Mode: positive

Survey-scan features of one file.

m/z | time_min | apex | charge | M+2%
155.005 | 2.79 | 2.7e1 | - | -
115.970 | 2.81 | 8.5e0 | - | -
128.958 | 2.82 | 3.5e1 | - | -
157.042 | 2.82 | 6.1e0 | - | -
110.023 | 2.83 | 7.1e0 | - | -
111.984 | 2.86 | 1.6e1 | - | -
254.092 | 2.86 | 1.4e1 | - | -
157.139 | 2.86 | 1.1e1 | - | -
158.010 | 2.86 | 1.1e1 | - | -
114.981 | 2.88 | 9.1e0 | - | -
116.070 | 2.88 | 5.1e0 | - | -
155.011 | 2.88 | 3.2e1 | - | -
107.072 | 2.88 | 6.1e0 | - | -
110.018 | 2.90 | 8.1e0 | - | -
117.968 | 2.90 | 5.3e0 | - | -
185.992 | 2.91 | 9.5e0 | - | -
149.957 | 2.91 | 7.3e0 | - | -
112.021 | 2.92 | 8.0e0 | - | -
130.973 | 2.93 | 3.1e1 | - | -
156.970 | 2.93 | 6.1e0 | - | -
100.516 | 2.93 | 5.9e0 | - | -
158.012 | 2.95 | 1.3e1 | - | -
186.968 | 2.96 | 1.9e1 | - | -
326.212 | 2.96 | 5.1e0 | - | -
235.072 | 2.98 | 2.3e1 | - | -
172.002 | 2.98 | 8.1e0 | - | -
107.070 | 2.99 | 6.8e0 | - | -
139.970 | 2.99 | 6.1e0 | - | -
499.126 | 3.00 | 1.9e1 | - | -
143.962 | 3.00 | 9.1e0 | - | -
130.974 | 3.03 | 2.5e1 | - | -
117.961 | 3.03 | 6.2e0 | - | -
110.025 | 3.04 | 1.0e1 | - | -
111.987 | 3.05 | 1.2e1 | - | -
502.132 | 3.07 | 1.7e1 | - | -
102.095 | 3.08 | 2.3e1 | - | -
143.963 | 3.09 | 7.1e0 | - | -
229.165 | 3.10 | 3.4e1 | - | -
185.990 | 3.12 | 1.9e1 | - | -
100.509 | 3.14 | 8.1e0 | - | -
130.976 | 3.15 | 2.6e1 | - | -
700.164 | 3.15 | 1.3e1 | - | -
112.977 | 3.16 | 5.1e0 | - | -
186.960 | 3.17 | 1.9e1 | - | -
201.013 | 3.17 | 1.8e1 | - | -
116.075 | 3.17 | 9.1e0 | - | -
100.514 | 3.17 | 9.1e0 | - | -
110.023 | 3.18 | 1.1e1 | - | -
130.971 | 3.19 | 2.4e1 | - | -
146.069 | 3.20 | 2.6e1 | - | -
111.023 | 3.20 | 1.8e1 | - | -
158.009 | 3.20 | 1.3e1 | - | -
140.059 | 3.23 | 2.4e1 | - | -
102.092 | 3.26 | 1.5e1 | - | -
158.971 | 3.27 | 4.5e1 | - | -
743.220 | 3.27 | 1.0e1 | - | -
112.023 | 3.27 | 9.9e0 | - | -
100.512 | 3.28 | 9.1e0 | - | -
145.963 | 3.30 | 7.9e0 | - | -
641.145 | 3.31 | 4.8e0 | - | -
111.985 | 3.31 | 1.2e1 | - | -
283.182 | 3.33 | 3.6e1 | - | -
261.153 | 3.34 | 4.6e1 | - | -
490.239 | 3.35 | 6.1e0 | - | -
382.066 | 3.36 | 7.1e0 | - | -
599.174 | 3.37 | 1.7e1 | - | -
149.962 | 3.37 | 6.1e0 | - | -
145.093 | 3.37 | 9.1e0 | - | -
426.086 | 3.37 | 6.1e0 | - | -
128.956 | 3.41 | 2.7e1 | - | -
110.025 | 3.41 | 9.1e0 | - | -
169.985 | 3.41 | 8.8e0 | - | -
147.049 | 3.42 | 3.7e1 | - | -
182.988 | 3.42 | 1.5e1 | - | -
201.016 | 3.46 | 1.4e1 | - | -
185.991 | 3.46 | 1.2e1 | - | -
156.972 | 3.47 | 7.1e0 | - | -
112.018 | 3.48 | 1.1e1 | - | -
114.970 | 3.48 | 9.0e0 | - | -
583.186 | 3.49 | 1.6e1 | - | -
111.023 | 3.50 | 2.7e1 | - | -
102.096 | 3.51 | 2.6e1 | - | -
112.963 | 3.53 | 1.0e1 | - | -
185.990 | 3.55 | 1.4e1 | - | -
703.237 | 3.55 | 9.1e0 | - | -
130.163 | 3.55 | 9.1e0 | - | -
595.807 | 3.55 | 8.1e0 | - | -
127.080 | 3.56 | 3.0e1 | - | -
117.096 | 3.56 | 2.9e1 | - | -
595.324 | 3.56 | 1.7e1 | - | -
437.183 | 3.58 | 1.6e1 | - | -
110.023 | 3.58 | 1.2e1 | - | -
115.974 | 3.58 | 7.9e0 | - | -
112.959 | 3.59 | 5.9e0 | - | -
603.150 | 3.59 | 2.7e1 | - | -
585.308 | 3.59 | 1.5e1 | - | -
1215.237 | 3.60 | 3.9e1 | - | -
115.968 | 3.60 | 9.1e0 | - | -
693.085 | 3.61 | 3.6e1 | - | -
694.100 | 3.62 | 1.1e1 | - | -
